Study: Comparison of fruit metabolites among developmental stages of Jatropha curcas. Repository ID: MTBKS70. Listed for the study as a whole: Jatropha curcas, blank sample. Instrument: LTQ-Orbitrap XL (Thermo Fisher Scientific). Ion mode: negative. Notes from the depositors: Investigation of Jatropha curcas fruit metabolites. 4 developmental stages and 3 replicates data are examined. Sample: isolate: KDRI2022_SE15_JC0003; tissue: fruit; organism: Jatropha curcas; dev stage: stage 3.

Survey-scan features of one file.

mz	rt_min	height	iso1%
1116.083	20.33	2.1e5	88
1221.639	20.33	1.5e5	103
1029.072	20.33	1.3e5	-
461.166	20.33	1.2e5	-
1125.590	20.36	4.9e5	39
672.025	20.36	2.5e5	67
736.595	20.36	1.6e5	74
457.022	20.36	1.5e5	46
571.024	20.36	1.4e5	-
727.590	20.36	9.7e4	-
544.030	20.36	7.0e4	-
1038.080	20.39	5.5e5	79
580.029	20.39	3.0e5	48
652.072	20.39	2.0e5	42
166.998	20.39	1.8e5	-
663.019	20.39	1.4e5	59
576.037	20.39	1.1e5	-
173.045	20.39	1.1e5	-
1474.198	20.39	1.0e5	70
1046.077	20.39	8.2e4	124
415.041	20.39	7.7e4	-
553.012	20.39	7.3e4	61
175.025	20.39	6.9e4	-
1112.384	20.39	6.7e4	154
1028.569	20.42	2.0e5	-
494.004	20.42	7.8e4	-
861.062	20.45	5.4e5	38
815.057	20.45	3.4e5	33
1114.086	20.45	2.1e5	87
744.377	20.45	1.9e5	-
462.043	20.45	1.6e5	36
797.046	20.45	1.5e5	-
963.072	20.45	1.3e5	-
997.078	20.48	5.2e5	39
981.083	20.48	4.7e5	42
433.207	20.48	2.3e5	16
777.085	20.48	1.3e5	58
429.153	20.48	9.1e4	-
153.019	20.48	7.7e4	-
1262.632	20.48	6.9e4	-
393.176	20.48	6.9e4	-
742.285	20.51	1.3e5	51
613.145	20.51	1.2e5	-
429.082	20.51	9.5e4	-
923.132	20.51	8.5e4	101
615.142	20.51	6.9e4	-
796.201	20.54	6.1e5	41
588.098	20.54	4.6e5	25
1343.292	20.54	3.7e5	82
327.051	20.54	3.6e5	18
357.061	20.54	2.9e5	-
999.137	20.54	2.2e5	64
483.069	20.54	1.9e5	21
510.088	20.54	1.7e5	-
1399.172	20.54	1.5e5	68
1223.189	20.54	1.1e5	105
1417.183	20.54	1.1e5	77
667.061	20.54	9.6e4	-
537.088	20.54	7.6e4	-
581.113	20.54	7.0e4	-
787.599	20.56	1.0e5	-
481.033	20.56	7.5e4	-
476.042	20.56	7.4e4	-
891.198	20.56	6.7e4	-
599.103	20.59	2.9e5	30
1128.108	20.59	2.3e5	46
542.534	20.59	1.7e5	-
490.038	20.59	1.6e5	59
661.023	20.59	1.0e5	59
641.070	20.59	9.7e4	39
1320.651	20.59	8.5e4	78
729.144	20.59	7.1e4	-
574.041	20.59	6.8e4	58
1178.428	20.62	2.8e5	60
999.094	20.62	2.0e5	45
1049.287	20.62	1.2e5	-
217.030	20.62	9.1e4	-
493.043	20.62	7.5e4	40
225.071	20.62	6.7e4	-
863.068	20.62	6.7e4	-
528.165	20.65	6.9e5	-
697.210	20.65	6.4e5	35
659.393	20.65	4.9e5	34
399.025	20.65	3.7e5	22
215.032	20.65	3.4e5	-
440.928	20.65	2.6e5	23
438.931	20.65	2.4e5	19
983.099	20.65	2.1e5	52
662.020	20.65	1.1e5	-
322.123	20.65	9.2e4	-
510.154	20.65	8.6e4	-
257.175	20.65	7.6e4	-
199.065	20.65	7.3e4	-
242.051	20.65	6.7e4	-
905.176	20.68	3.2e5	53
304.112	20.68	1.5e5	-
983.063	20.68	1.1e5	-
965.052	20.68	7.8e4	49
875.324	20.71	6.7e5	40
577.134	20.71	4.7e5	29
853.090	20.71	4.0e5	89
384.078	20.71	1.5e5	-
164.951	20.71	1.2e5	-
623.139	20.71	1.2e5	-
1319.648	20.71	1.1e5	-
962.496	20.71	1.0e5	65
572.064	20.71	8.1e4	-
926.097	20.71	7.4e4	-
951.017	20.71	6.8e4	58
1001.109	20.74	4.2e5	52
1145.684	20.74	4.0e5	81
630.048	20.74	3.4e5	61
801.077	20.74	3.4e5	37
559.035	20.74	2.9e5	58
1119.078	20.74	2.6e5	42
542.032	20.74	2.4e5	22
529.168	20.74	1.7e5	-
1448.787	20.74	1.5e5	75
1019.061	20.74	1.3e5	99
393.045	20.77	3.6e5	33
1261.104	20.77	3.5e5	61
461.165	20.77	2.7e5	-
1028.067	20.77	2.0e5	-
1272.119	20.77	7.5e4	122
451.087	20.80	4.2e5	-
1147.072	20.80	4.1e5	57
307.139	20.80	1.8e5	-
672.070	20.80	1.4e5	78
1156.078	20.80	1.0e5	119
756.593	20.80	8.6e4	87
1087.052	20.83	2.9e5	66
1109.093	20.83	2.4e5	43
483.020	20.83	2.3e5	-
543.022	20.83	2.2e5	41
564.027	20.83	1.9e5	52
605.041	20.83	1.6e5	60
639.054	20.83	1.4e5	58
600.026	20.83	1.3e5	74
692.022	20.83	1.2e5	65
554.044	20.83	1.0e5	78
1134.082	20.83	1.0e5	164
663.063	20.83	8.8e4	-
433.207	20.83	8.0e4	-
997.703	20.83	7.8e4	-
555.022	20.83	7.4e4	-
525.080	20.83	6.7e4	-
535.108	20.86	4.1e5	24
1389.634	20.86	1.1e5	-
838.212	20.86	9.6e4	-
1147.576	20.86	9.4e4	-
667.061	20.89	7.6e5	24
327.050	20.89	4.2e5	18
337.092	20.89	2.6e5	-
510.088	20.89	2.3e5	-
357.061	20.89	1.5e5	-
1129.059	20.89	1.1e5	62
574.067	20.89	7.4e4	-
537.087	20.89	7.4e4	-
199.067	20.89	7.1e4	-
483.069	20.92	6.5e5	23
1415.166	20.92	2.3e5	108
225.055	20.92	1.1e5	-
1281.117	20.92	1.0e5	-
1290.122	20.92	1.0e5	110
969.578	20.92	9.2e4	-
1398.159	20.92	9.1e4	68
1015.087	20.92	7.4e4	-
371.098	20.95	2.5e5	-
960.070	20.95	1.5e5	71
1192.122	20.95	1.5e5	124
1048.064	20.95	1.3e5	78
1191.118	20.95	9.0e4	-
1033.874	20.95	8.5e4	73
393.176	20.98	3.3e5	-
501.018	20.98	2.0e5	-
584.009	20.98	1.9e5	-
1057.068	20.98	1.8e5	101
742.284	20.98	1.3e5	-
1182.112	20.98	1.1e5	151
613.144	20.98	9.9e4	-
1039.056	20.98	9.7e4	73
429.152	20.98	8.5e4	-
1173.606	20.98	7.4e4	-
479.082	21.01	3.6e5	-
492.013	21.01	1.7e5	-
564.056	21.01	1.2e5	73
443.025	21.01	8.0e4	-
1356.099	21.01	7.0e4	-
451.022	21.04	5.4e5	45
298.983	21.04	1.3e5	-
1323.103	21.04	1.1e5	79
652.043	21.04	1.0e5	-
123.009	21.04	8.5e4	-
966.986	21.04	7.3e4	-
905.177	21.04	6.9e4	-
506.032	21.07	3.1e5	51
573.061	21.07	3.1e5	61
593.014	21.07	2.6e5	76
1145.085	21.07	2.0e5	110
661.048	21.07	2.0e5	103
